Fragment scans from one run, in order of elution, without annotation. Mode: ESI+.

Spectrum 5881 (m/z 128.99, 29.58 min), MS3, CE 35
83.9270	100
101.0781	4

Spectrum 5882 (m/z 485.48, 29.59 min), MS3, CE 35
146.0177	4
165.7451	3
205.3707	3
222.1897	5
252.1660	6
257.1279	5
322.4240	3
335.4765	3
339.2661	6
357.3428	6
370.4722	8
396.9072	6
450.3196	9
451.3161	10
467.2130	22
468.3227	100

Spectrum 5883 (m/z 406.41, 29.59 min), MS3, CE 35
215.0764	6
239.1060	18
240.1794	22
242.8046	10
260.2036	78
261.1215	100
278.1283	78
388.2260	33
389.1600	21

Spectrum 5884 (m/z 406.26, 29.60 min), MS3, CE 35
128.9774	4
213.2420	5
222.1343	2
239.1645	19
240.1176	20
243.1483	5
257.2128	15
260.0899	100
261.1430	70
275.3602	2
278.0503	90
371.3073	5
388.2750	6
389.2981	16

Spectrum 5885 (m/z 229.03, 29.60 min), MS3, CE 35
201.1087	100

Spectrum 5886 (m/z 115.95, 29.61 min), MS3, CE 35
70.0165	100

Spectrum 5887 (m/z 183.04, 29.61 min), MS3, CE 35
69.9174	100
112.0417	3
114.0690	11

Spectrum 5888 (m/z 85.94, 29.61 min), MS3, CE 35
68.9759	100

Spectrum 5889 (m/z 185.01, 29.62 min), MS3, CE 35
72.0031	17
86.0485	100
100.1236	3
156.9536	13

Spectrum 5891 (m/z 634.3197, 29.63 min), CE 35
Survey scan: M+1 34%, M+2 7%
239.1650	3
244.1994	2
257.1983	3
260.1013	19
261.1645	10
278.2531	19
339.3353	8
357.3883	13
370.2940	6
388.3096	3
406.3245	39
450.3051	2
467.3318	23
468.4086	14
485.4759	100
502.3442	4
519.4398	51
553.9346	2
580.7261	2
599.2986	11
616.6229	15
617.5206	27

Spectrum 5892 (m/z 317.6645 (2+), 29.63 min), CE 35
201.1312	25
229.1015	46
270.7297	3
294.7328	15
300.2375	4
308.8607	29
389.2957	4
406.2801	100
485.3602	12

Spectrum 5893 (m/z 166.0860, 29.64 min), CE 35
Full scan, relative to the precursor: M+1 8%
119.9595	100
148.9730	8

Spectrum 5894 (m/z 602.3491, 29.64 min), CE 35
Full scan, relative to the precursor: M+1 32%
214.0216	15
226.0989	16
243.1329	11
244.0704	42
311.9633	12
324.7592	28
325.3899	19
339.3313	18
343.0984	43
357.2747	20
358.2538	14
375.3353	50
408.3204	18
411.3524	13
426.2731	31
435.2098	18
436.2831	49
439.1204	20
443.3674	32
453.3346	70
454.2652	63
471.4512	71
474.0665	29
489.4278	47
556.3573	15
567.3459	14
584.4141	67
585.4644	100

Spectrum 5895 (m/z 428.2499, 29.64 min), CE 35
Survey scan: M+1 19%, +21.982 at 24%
244.2025	100

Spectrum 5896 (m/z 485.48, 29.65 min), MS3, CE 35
205.2044	6
252.2136	2
294.1693	4
339.3496	3
357.0256	7
370.4288	7
398.2109	10
450.6479	8
467.3483	21
468.3788	100

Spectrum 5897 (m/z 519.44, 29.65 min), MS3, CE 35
166.9237	8
213.0147	8
215.1410	3
239.4557	8
242.1230	27
243.2492	3
260.1398	49
261.1298	49
278.1938	31
352.1031	3
370.4154	100
406.5331	3
417.1177	2
424.8077	10
473.4957	4
501.3019	17
502.3976	23

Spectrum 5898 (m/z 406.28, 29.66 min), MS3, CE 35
222.1974	4
239.1559	25
240.2546	18
242.9817	3
257.2224	12
260.1360	100
261.1078	68
275.1555	4
278.0418	99
371.2179	9
372.2356	2
388.3141	11
389.2148	14

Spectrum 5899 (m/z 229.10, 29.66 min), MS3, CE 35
201.1232	100

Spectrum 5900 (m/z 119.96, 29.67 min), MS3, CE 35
78.7128	10
90.9653	13
93.0217	100
102.8028	14

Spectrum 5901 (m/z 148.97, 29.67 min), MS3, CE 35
130.9842	100

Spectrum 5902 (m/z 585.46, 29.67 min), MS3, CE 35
411.4811	8
419.5189	5
455.4205	23
472.5593	100
484.6021	16
568.8321	12

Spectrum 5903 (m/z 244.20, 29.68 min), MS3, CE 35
129.9107	18
146.9128	98
198.2341	3
226.0970	8
227.0864	100

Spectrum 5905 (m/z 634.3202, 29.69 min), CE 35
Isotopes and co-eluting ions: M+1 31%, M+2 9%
200.1965	2
212.2167	2
257.2691	4
260.0999	17
261.1710	6
278.1410	8
294.0348	4
339.3143	11
357.2512	11
370.3604	5
388.0791	3
391.3536	4
406.3763	41
449.3545	3
467.6594	20
468.4344	12
485.3820	100
488.2479	2
519.3981	53
562.4178	3
599.4437	7
616.5322	16
617.3885	23

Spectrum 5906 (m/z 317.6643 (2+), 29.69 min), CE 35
150.0270	2
201.1494	22
228.9797	51
270.7439	2
294.5909	13
295.2757	2
300.1845	6
309.0006	29
389.1284	3
406.2598	100
485.4779	13

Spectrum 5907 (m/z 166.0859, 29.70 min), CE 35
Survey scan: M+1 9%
119.9667	100
148.9120	8

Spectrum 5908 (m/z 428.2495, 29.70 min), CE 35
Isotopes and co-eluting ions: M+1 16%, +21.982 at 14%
244.1352	100

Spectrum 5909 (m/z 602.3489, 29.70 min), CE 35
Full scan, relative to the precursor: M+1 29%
226.1367	30
243.2466	22
244.1486	33
324.2319	21
325.2940	23
326.1011	17
343.1240	24
357.2238	37
375.2567	50
408.4500	14
411.4318	13
426.3575	16
436.2996	43
443.3464	23
453.3614	50
454.3111	17
471.3693	70
474.3110	22
484.3394	16
489.3656	47
539.4888	14
549.4554	17
556.3782	21
566.2982	15
567.4623	30
583.7958	17
584.5349	79
585.5017	100

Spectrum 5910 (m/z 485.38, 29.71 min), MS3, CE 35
205.2911	5
218.0499	8
285.1426	8
370.3865	14
410.3801	7
467.4730	42
468.4207	100

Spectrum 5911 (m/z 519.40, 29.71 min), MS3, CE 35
260.3286	6
278.2264	100
316.2170	15
370.3077	85
406.3831	8
502.3445	9

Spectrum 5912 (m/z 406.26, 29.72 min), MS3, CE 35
215.1100	6
222.1664	5
239.2563	22
240.2899	13
243.0683	10
257.2552	16
260.1467	98
261.1589	64
278.0922	100
371.3309	9
388.2165	10
389.2023	26

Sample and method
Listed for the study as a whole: food metagenome, blank sample
Instrument: LTQ-FT (Thermo Fisher Scientific)
Run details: organism: food metagenome; food: Cheese (Parmesan)
Dataset: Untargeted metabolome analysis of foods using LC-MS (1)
